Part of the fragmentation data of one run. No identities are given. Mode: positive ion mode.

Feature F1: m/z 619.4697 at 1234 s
56.067 (95), 188.989 (93), 281.247 (91), 293.074 (99), 298.056 (100), 406.784 (94)

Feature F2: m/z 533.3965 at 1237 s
54.929 (44), 55.019 (100), 87.999 (46), 88.900 (36), 115.021 (45), 138.926 (40), 143.016 (47), 263.163 (90), 354.801 (37)

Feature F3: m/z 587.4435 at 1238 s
66.935 (85), 161.999 (90), 425.735 (98), 482.173 (96), 526.902 (100)

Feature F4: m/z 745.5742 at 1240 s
60.082 (6), 86.097 (26), 125.000 (16), 184.073 (100), 185.077 (7)

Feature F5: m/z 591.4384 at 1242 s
57.071 (100), 85.102 (59), 89.060 (63), 95.086 (58)

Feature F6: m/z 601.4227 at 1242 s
56.353 (5), 58.634 (7), 67.230 (6), 71.305 (23), 71.310 (100), 89.060 (11), 97.707 (26), 105.205 (5), 119.291 (7), 130.669 (7), 160.531 (8), 199.127 (7)

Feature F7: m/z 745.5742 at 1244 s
60.082 (6), 86.097 (28), 125.000 (15), 184.073 (100), 185.077 (7)

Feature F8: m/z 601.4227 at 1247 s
57.009 (60), 71.086 (69), 83.086 (65), 95.086 (100), 309.237 (63)

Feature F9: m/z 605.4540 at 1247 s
57.071 (100), 69.071 (82), 89.951 (60), 98.078 (58), 163.214 (63), 264.848 (63), 508.569 (68)

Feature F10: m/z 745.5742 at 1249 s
55.055 (4), 57.071 (3), 60.082 (7), 69.071 (3), 86.097 (31), 95.086 (3), 125.000 (21), 184.073 (100), 185.076 (8), 227.792 (7), 376.216 (3), 377.223 (3)

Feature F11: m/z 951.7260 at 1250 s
74.095 (85), 81.070 (84), 340.987 (95), 664.660 (100)

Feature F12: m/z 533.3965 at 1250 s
55.019 (99), 61.895 (54), 71.086 (51), 75.893 (51), 89.006 (77), 119.087 (53), 143.016 (82), 253.174 (54), 263.164 (100), 303.083 (55), 458.811 (59)

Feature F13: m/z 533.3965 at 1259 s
55.019 (97), 57.071 (53), 85.092 (44), 89.006 (49), 164.171 (42), 210.058 (44), 263.164 (100), 359.440 (45), 368.820 (49), 510.872 (48)

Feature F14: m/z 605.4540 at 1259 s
52.924 (71), 57.071 (74), 69.071 (74), 81.070 (100), 109.076 (75), 140.951 (69), 183.097 (67), 288.763 (74), 326.688 (66), 367.401 (60), 481.401 (66), 520.603 (65)

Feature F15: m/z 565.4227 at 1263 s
83.086 (31), 128.824 (25), 132.913 (31), 195.099 (100), 196.102 (88), 197.104 (39), 482.291 (30)

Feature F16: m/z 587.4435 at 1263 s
60.006 (81), 140.860 (91), 217.919 (100), 528.590 (100)

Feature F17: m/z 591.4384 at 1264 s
57.071 (92), 57.986 (84), 65.896 (82), 76.984 (79), 81.071 (86), 106.886 (66), 109.102 (96), 301.737 (73), 501.758 (100)

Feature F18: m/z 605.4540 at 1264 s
57.071 (50), 125.118 (35), 224.108 (37), 246.722 (35), 306.710 (41), 515.712 (47), 517.462 (100), 541.095 (39)

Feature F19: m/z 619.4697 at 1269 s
57.071 (47), 69.070 (50), 71.042 (28), 81.070 (100), 83.087 (29), 95.086 (58), 109.101 (41), 171.102 (33), 224.872 (31), 243.762 (34), 267.893 (29), 270.838 (32), 358.317 (37)

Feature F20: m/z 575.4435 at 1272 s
57.071 (44), 67.055 (100), 69.065 (31), 71.086 (38), 81.071 (78), 95.086 (55), 121.101 (60), 134.143 (28), 218.225 (30), 408.824 (29), 442.053 (28)

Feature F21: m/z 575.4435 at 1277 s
57.071 (49), 67.055 (72), 73.888 (30), 81.071 (100), 83.086 (31), 95.086 (94), 109.101 (52), 263.257 (33), 566.665 (42)

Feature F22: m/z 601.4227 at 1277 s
55.055 (33), 57.071 (42), 67.055 (86), 69.071 (62), 81.071 (95), 83.086 (32), 89.060 (45), 93.071 (42), 95.086 (100), 109.101 (66), 120.130 (29), 183.211 (30), 199.985 (28), 230.835 (30), 243.123 (32), 412.082 (32), 510.086 (29)

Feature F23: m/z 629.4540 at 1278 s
60.029 (86), 76.931 (85), 101.948 (87), 245.796 (90), 427.667 (88), 495.936 (100)

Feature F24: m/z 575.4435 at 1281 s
69.071 (76), 81.070 (100), 83.085 (96), 123.036 (86), 146.962 (89), 299.765 (99)

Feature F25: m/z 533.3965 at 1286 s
55.019 (29), 57.071 (100), 89.006 (33), 89.060 (30), 168.069 (24), 179.107 (34), 255.727 (32), 263.164 (68), 273.782 (26), 273.933 (25), 284.973 (23), 447.252 (27)

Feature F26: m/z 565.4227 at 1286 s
57.071 (5), 281.295 (13), 282.279 (100), 299.306 (6), 309.326 (14), 310.310 (94), 327.337 (4)

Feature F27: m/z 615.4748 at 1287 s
56.920 (28), 57.071 (71), 71.086 (49), 85.102 (50), 89.060 (69), 95.086 (100), 109.101 (41), 120.889 (28)

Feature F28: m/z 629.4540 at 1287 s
50.912 (67), 78.006 (54), 89.060 (100), 244.122 (72), 492.269 (64)

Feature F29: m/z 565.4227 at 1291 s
57.071 (4), 281.294 (14), 282.279 (100), 299.306 (5), 309.326 (17), 310.310 (96), 327.337 (4)

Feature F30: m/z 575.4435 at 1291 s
69.070 (64), 91.935 (61), 95.086 (100), 481.951 (65)

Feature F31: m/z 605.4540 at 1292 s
55.055 (36), 57.071 (100), 60.066 (29), 67.055 (42), 69.071 (70), 71.086 (56), 81.071 (60), 83.086 (37), 95.086 (76), 97.102 (33), 109.101 (47), 236.953 (33), 253.244 (30), 585.039 (43)

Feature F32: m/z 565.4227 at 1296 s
57.071 (3), 71.086 (4), 281.296 (12), 282.233 (3), 282.279 (100), 299.303 (3), 309.326 (10), 310.310 (89), 469.808 (3)

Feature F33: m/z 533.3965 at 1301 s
57.071 (12), 71.086 (6), 85.102 (4), 107.050 (100), 108.053 (45), 109.056 (5), 121.065 (5), 149.060 (28), 150.063 (19), 151.065 (6), 163.112 (8), 164.115 (7)

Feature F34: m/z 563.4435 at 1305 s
53.062 (36), 57.071 (77), 57.998 (38), 58.016 (37), 69.900 (34), 109.101 (50), 142.031 (40), 160.979 (40), 209.117 (100), 472.461 (39), 558.323 (43)

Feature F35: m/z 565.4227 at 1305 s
57.071 (17), 67.055 (20), 71.086 (15), 281.294 (20), 282.279 (100), 310.310 (89), 534.923 (15), 544.796 (17)

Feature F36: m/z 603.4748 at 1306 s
55.055 (68), 69.071 (85), 95.086 (100), 129.851 (52), 262.202 (65)

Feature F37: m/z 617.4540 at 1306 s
86.097 (100), 86.909 (18), 87.100 (16), 135.154 (10), 146.025 (9), 277.825 (9), 285.997 (10)

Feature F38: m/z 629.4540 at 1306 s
97.998 (64), 257.260 (100), 299.692 (83), 324.310 (73), 424.913 (83), 481.378 (75)

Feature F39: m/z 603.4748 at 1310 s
69.071 (74), 81.071 (98), 83.086 (100), 95.086 (80), 128.077 (50), 135.104 (47), 562.496 (57)

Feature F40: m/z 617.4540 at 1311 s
51.020 (33), 86.097 (100), 86.909 (47), 235.063 (38), 307.723 (36), 434.758 (36), 456.439 (44), 497.319 (39), 574.569 (40)

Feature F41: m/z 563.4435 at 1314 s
57.071 (46), 59.992 (47), 83.086 (48), 95.086 (69), 97.102 (49), 107.049 (62), 174.959 (55), 209.117 (100)

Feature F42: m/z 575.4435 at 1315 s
103.132 (77), 248.292 (100), 261.019 (85), 548.947 (74), 569.008 (77)

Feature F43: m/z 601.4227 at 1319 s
89.060 (100), 151.135 (51), 299.252 (49), 315.049 (60), 410.135 (52), 415.728 (55), 547.040 (62), 596.778 (62)

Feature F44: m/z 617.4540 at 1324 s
57.071 (42), 69.071 (82), 71.086 (67), 81.070 (44), 83.086 (56), 85.102 (42), 86.097 (73), 89.060 (44), 95.086 (51), 109.102 (60), 226.071 (35), 255.076 (42), 313.273 (100), 339.289 (82), 361.275 (47), 442.072 (37), 458.987 (36), 465.791 (42)

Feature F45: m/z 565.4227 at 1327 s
57.071 (70), 71.086 (30), 85.102 (31), 274.190 (32), 282.278 (92), 307.667 (28), 310.310 (100), 535.887 (34)

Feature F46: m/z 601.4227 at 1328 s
57.071 (86), 89.060 (100), 109.101 (85), 128.032 (81), 223.079 (71), 312.318 (84), 380.397 (80), 392.418 (77)

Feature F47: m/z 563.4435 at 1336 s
57.071 (53), 71.086 (37), 81.071 (33), 107.050 (100), 108.053 (31), 149.061 (37), 209.118 (37), 221.131 (22), 225.009 (22), 241.226 (25), 300.359 (24)

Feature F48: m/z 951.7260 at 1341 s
67.055 (75), 71.086 (75), 71.098 (53), 81.070 (75), 95.086 (100), 111.082 (65), 209.152 (57), 232.996 (66), 742.246 (60), 746.528 (66)

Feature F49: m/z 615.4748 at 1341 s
57.071 (39), 63.884 (33), 84.912 (52), 89.060 (100), 92.997 (36), 155.878 (31), 253.905 (31), 335.152 (32), 390.786 (30), 417.262 (35)

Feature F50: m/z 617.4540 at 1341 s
71.280 (100), 71.759 (5), 74.891 (5), 86.097 (11), 97.704 (21), 97.710 (7), 102.218 (5), 520.315 (6)

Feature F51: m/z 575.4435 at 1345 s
67.055 (100), 95.086 (66), 270.889 (79), 361.805 (82)

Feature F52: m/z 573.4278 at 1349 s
58.913 (72), 66.064 (76), 76.034 (86), 95.086 (94), 166.902 (79), 489.039 (100)

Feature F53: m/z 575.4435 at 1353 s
81.070 (100), 93.070 (70), 152.042 (76), 345.973 (89), 436.103 (73)

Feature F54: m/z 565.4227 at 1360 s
57.071 (97), 65.015 (49), 71.086 (81), 85.102 (100), 95.086 (81), 98.882 (47), 157.883 (49), 165.180 (54), 281.241 (51), 282.281 (98), 282.915 (54), 310.311 (98), 352.034 (56), 372.107 (53)

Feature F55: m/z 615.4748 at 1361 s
89.060 (100), 112.057 (57), 137.131 (63), 228.261 (47)

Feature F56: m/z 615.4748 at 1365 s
57.071 (62), 89.060 (100), 404.031 (49), 443.093 (48)

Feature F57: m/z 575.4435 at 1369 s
69.071 (80), 81.070 (100), 114.056 (65), 136.985 (80), 240.811 (67), 381.088 (68)

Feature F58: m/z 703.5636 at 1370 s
81.071 (6), 95.086 (6), 111.842 (3), 121.102 (4), 127.862 (4), 147.116 (4), 161.133 (4), 184.074 (6), 201.148 (4), 224.066 (4), 228.035 (10), 334.207 (5), 335.219 (100), 335.257 (5), 651.387 (4), 703.558 (20)

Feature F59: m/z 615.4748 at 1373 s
84.912 (88), 89.060 (100), 201.198 (60), 272.302 (57), 364.251 (48), 472.044 (47)

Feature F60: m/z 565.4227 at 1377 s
57.071 (89), 69.071 (53), 71.086 (55), 76.960 (47), 81.071 (61), 87.005 (43), 109.102 (54), 146.141 (43), 196.964 (51), 281.300 (46), 282.276 (78), 310.310 (100), 454.198 (55)

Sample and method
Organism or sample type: Homo sapiens
MS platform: Q Exactive Plus
This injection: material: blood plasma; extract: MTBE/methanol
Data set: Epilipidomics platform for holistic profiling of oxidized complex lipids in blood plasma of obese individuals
